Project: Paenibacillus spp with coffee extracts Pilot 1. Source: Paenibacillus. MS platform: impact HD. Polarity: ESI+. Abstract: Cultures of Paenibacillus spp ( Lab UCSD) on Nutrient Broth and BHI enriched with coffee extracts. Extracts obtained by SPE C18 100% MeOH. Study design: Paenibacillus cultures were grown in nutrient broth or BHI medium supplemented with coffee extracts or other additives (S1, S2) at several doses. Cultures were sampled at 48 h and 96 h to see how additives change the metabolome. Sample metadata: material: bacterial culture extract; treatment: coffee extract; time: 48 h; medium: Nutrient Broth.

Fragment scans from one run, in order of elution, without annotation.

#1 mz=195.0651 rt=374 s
strong (>30%): 110.0382 138.0373
medium (5-30%): 83.0233 109.0069 123.0115 195.0649
weak (<5%): 69.0041 98.0269 139.0416

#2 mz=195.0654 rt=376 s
strong (>30%): 138.0375
medium (5-30%): 83.0232 98.0256 109.0065 110.0383 123.0111 154.0463 195.0653
weak (<5%): 69.0057 111.0228 139.0397 169.1068

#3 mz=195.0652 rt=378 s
strong (>30%): 138.0374
medium (5-30%): 110.0383 123.0114 139.0419 154.0478 195.0666
weak (<5%): 70.0264 83.0224 98.0231 109.0087 124.0813

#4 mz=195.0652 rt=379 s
strong (>30%): 110.0381 138.0371
medium (5-30%): 83.0226 98.0270 123.0124 154.0460 195.0652
weak (<5%): 82.0142 109.0091 124.0807

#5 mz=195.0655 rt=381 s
strong (>30%): 138.0376
medium (5-30%): 70.0244 110.0384 123.0119 139.0405 195.0648
weak (<5%): 69.0049 81.0084 83.0235 109.0077 124.0811 154.0466

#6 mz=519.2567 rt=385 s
strong (>30%): 519.2592
medium (5-30%): 184.8639
weak (<5%): 128.9225 172.9569 517.4216

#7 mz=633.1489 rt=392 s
strong (>30%): 633.1486
medium (5-30%): 184.8655 214.9490 301.0396
weak (<5%): 80.9110 223.0457 254.9625 266.8749 329.2325 357.0560 631.4802

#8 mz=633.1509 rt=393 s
strong (>30%): 633.1511
medium (5-30%): 223.0415 301.0442 329.2329 330.2371
weak (<5%): 184.8664 186.9737 214.9418 225.0482 242.8266 266.8765 355.0588 361.0107 373.0970

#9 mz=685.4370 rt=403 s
strong (>30%): 685.4368
weak (<5%): 64.9344 176.0407 519.2628 576.3851

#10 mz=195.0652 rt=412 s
strong (>30%): 138.0374
medium (5-30%): 83.0244 110.0383 123.0124 195.0645
weak (<5%): 139.0404 154.0477

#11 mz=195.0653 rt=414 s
strong (>30%): 110.0383 138.0371 195.0661
medium (5-30%): 83.0231 109.0071 123.0125
weak (<5%): 70.0245 139.0389 154.0430

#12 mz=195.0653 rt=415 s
strong (>30%): 138.0372
medium (5-30%): 83.0243 98.0246 109.0075 110.0380 123.0128 139.0398 195.0645
weak (<5%): 154.0453

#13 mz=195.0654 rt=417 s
strong (>30%): 138.0374 195.0654
medium (5-30%): 98.0257 109.0061 110.0386 123.0138 139.0384
weak (<5%): 83.0228

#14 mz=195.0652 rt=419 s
strong (>30%): 138.0377
medium (5-30%): 83.0234 109.0077 110.0389 123.0115 195.0651
weak (<5%): 98.0245 139.0396 154.0452

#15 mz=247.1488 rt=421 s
strong (>30%): 124.0561
medium (5-30%): 107.0275 148.0587 165.0888
weak (<5%): 83.0229 125.0586 184.8656

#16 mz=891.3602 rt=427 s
strong (>30%): 891.3599
medium (5-30%): 415.1332
weak (<5%): 214.9441 228.9620 240.9502 376.8578 416.1464 499.1994 500.1910 852.3600 854.8514

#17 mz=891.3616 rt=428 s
strong (>30%): 891.3602
medium (5-30%): 415.1355
weak (<5%): 416.1349 499.2009

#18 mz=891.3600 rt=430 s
strong (>30%): 891.3618
weak (<5%): 172.9533 268.9864 415.1367 416.1374 499.2014 728.9980 854.5945 855.1019 855.3484 888.3645

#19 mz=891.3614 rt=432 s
strong (>30%): 891.3577
medium (5-30%): 415.1336
weak (<5%): 104.9592 214.9489 240.9517 416.1438 499.1933 519.2537 840.5905 854.8386 855.0923 869.3605 869.6164

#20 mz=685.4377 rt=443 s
strong (>30%): 685.4367
weak (<5%): 186.9728 214.9471 228.9628 254.9666 519.2585 520.2617 683.4333

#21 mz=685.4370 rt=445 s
strong (>30%): 685.4370
weak (<5%): 104.9586 172.9516 176.0444 211.0265 214.9452 228.9624 519.2604 520.2655 683.4338

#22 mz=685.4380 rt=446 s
strong (>30%): 685.4376
weak (<5%): 172.9546 176.0448 184.8662 214.9503 240.9487 254.9668 519.2568 683.4361

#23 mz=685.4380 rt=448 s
strong (>30%): 685.4374
weak (<5%): 104.9583 172.9553 186.9690 214.9479 223.0459 228.9661 519.2606 520.2606 683.4545

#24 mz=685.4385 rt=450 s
strong (>30%): 685.4376
weak (<5%): 104.9582 172.9558 176.0409 186.9706 214.9457 228.9600 240.9464 254.9636 519.2582 520.2561

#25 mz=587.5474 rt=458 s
strong (>30%): 587.5471
medium (5-30%): 519.2581 520.2567
weak (<5%): 104.9574 158.9383 172.9543 176.0409 184.8618 186.9725 214.9483 268.9883 343.2157 368.9815 521.2673 585.4388 585.5295

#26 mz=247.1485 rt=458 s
strong (>30%): 124.0561
medium (5-30%): 107.0259 125.0605 148.0594 165.0882
weak (<5%): 83.0242 149.0566

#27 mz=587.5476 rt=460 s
strong (>30%): 587.5474
medium (5-30%): 519.2593 520.2612
weak (<5%): 90.9420 104.9578 172.9547 176.0385 184.8676 186.9723 214.9494 228.9626 231.0000 521.2610 585.5300

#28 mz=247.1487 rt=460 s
strong (>30%): 124.0562
medium (5-30%): 107.0257 148.0600 165.0857
weak (<5%): 83.0245 189.0903

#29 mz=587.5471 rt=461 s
strong (>30%): 587.5468
medium (5-30%): 519.2581 520.2579
weak (<5%): 64.9376 90.9400 104.9577 172.9541 176.0397 176.9851 184.8659 186.9698 191.0059 214.9467 254.9711 304.9652 521.2656 585.4430 585.5247

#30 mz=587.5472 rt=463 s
strong (>30%): 519.2573 587.5468
medium (5-30%): 520.2616
weak (<5%): 64.9377 104.9591 158.9354 172.9536 175.0075 176.0430 184.8676 186.9711 223.0745 254.9654 521.2616 584.4014 584.4604 585.2841 585.3658 585.5311

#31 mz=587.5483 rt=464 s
strong (>30%): 519.2555 587.5475
medium (5-30%): 520.2610
weak (<5%): 64.9363 104.9575 158.9394 162.0227 172.9541 176.0390 176.9901 186.9720 214.9455 228.9643 240.9479 254.9704 354.9745 521.2618 585.2834

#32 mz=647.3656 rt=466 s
strong (>30%): 647.3642
weak (<5%): 104.9588 132.9566 134.9718 172.9540 176.0386 186.9713 214.9469 228.9638 240.9470 254.9636 608.4216 609.4214

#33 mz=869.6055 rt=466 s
strong (>30%): 869.6048
medium (5-30%): 240.9481 825.5774 825.8156 826.0703 826.3287 840.0738 840.3359 840.5826 840.8369 851.3448 851.5884 851.8487 854.5928 854.8424 855.0953 855.3494 855.5964 855.8518 865.8397 866.1093 866.3531
weak (<5%): 64.9384 172.9543 247.1471 254.9689 415.9293 513.0045 532.0190 571.0476 597.8135 757.5218 826.5734 841.0756 841.3501 856.3376

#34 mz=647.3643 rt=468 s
strong (>30%): 647.3641
medium (5-30%): 176.0413 186.9734 608.4159
weak (<5%): 90.9437 104.9583 123.0124 132.9596 166.9848 172.9588 214.9463 228.9629 230.9165 240.9499 254.9685 268.9831 609.4240 644.5570 644.6238 645.4013 645.4895 645.5452

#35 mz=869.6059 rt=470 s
strong (>30%): 869.6031
medium (5-30%): 186.9710 435.2793 493.3188 493.6622 512.9991 552.0325 670.9583 825.5692 825.8198 826.0698 826.3269 826.5795 826.8196 840.5814 851.3356 851.5833 851.8346 854.5936 854.8510 855.0922 855.3441 855.5965 855.8447 856.0980 865.8571 866.1113 866.3531 866.5953
weak (<5%): 197.0936 254.9654 378.9652 380.2349 447.2921 532.6825 758.0254

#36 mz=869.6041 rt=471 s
strong (>30%): 854.8404 855.0897 855.3433 869.6016
medium (5-30%): 240.9486 254.9622 415.9278 435.2732 438.2814 473.9734 493.6556 513.0020 525.3503 532.0113 570.7098 583.3891 825.5684 825.8182 826.0734 826.3248 826.5845 840.0760 840.3306 840.5767 851.3420 851.5878 851.8339 854.5963 855.2549 855.5957 855.8378 865.8446 866.0952 866.3848 866.6011 867.0917

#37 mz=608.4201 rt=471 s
strong (>30%): 608.4186
medium (5-30%): 172.9554 254.9660
weak (<5%): 104.9592 158.9373 175.0113 176.0398 176.9895 186.9782 214.9480 226.9333 228.9616 240.9495 259.1092 283.2470 323.1485 471.2975

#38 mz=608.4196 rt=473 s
strong (>30%): 608.4182
medium (5-30%): 172.9552
weak (<5%): 90.9399 104.9589 132.9566 156.9591 158.9380 176.0422 176.9878 184.8647 186.9704 187.9751 200.9304 226.9300 228.9650 240.9485 254.9674 323.1436 605.4229 606.3035

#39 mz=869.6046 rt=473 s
strong (>30%): 869.6027
medium (5-30%): 254.9647 454.9630 512.6733 825.5664 825.8165 826.0672 826.3113 826.5715 840.5819 851.0946 851.3431 851.5917 851.8378 854.5927 854.8406 855.0947 855.3449 855.6001 866.1052 866.3589
weak (<5%): 157.0981 186.9732 409.2524 447.2864 551.3693 609.4088 699.4714 826.8182 840.3292 856.0936 865.5972 865.8486 866.5963 866.8551 867.3509

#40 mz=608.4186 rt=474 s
strong (>30%): 608.4195
medium (5-30%): 172.9547 254.9675
weak (<5%): 104.9596 158.9372 176.0418 186.9716 205.0210 214.9480 228.9611 240.9503 283.2464 323.1462 387.2354 605.4077
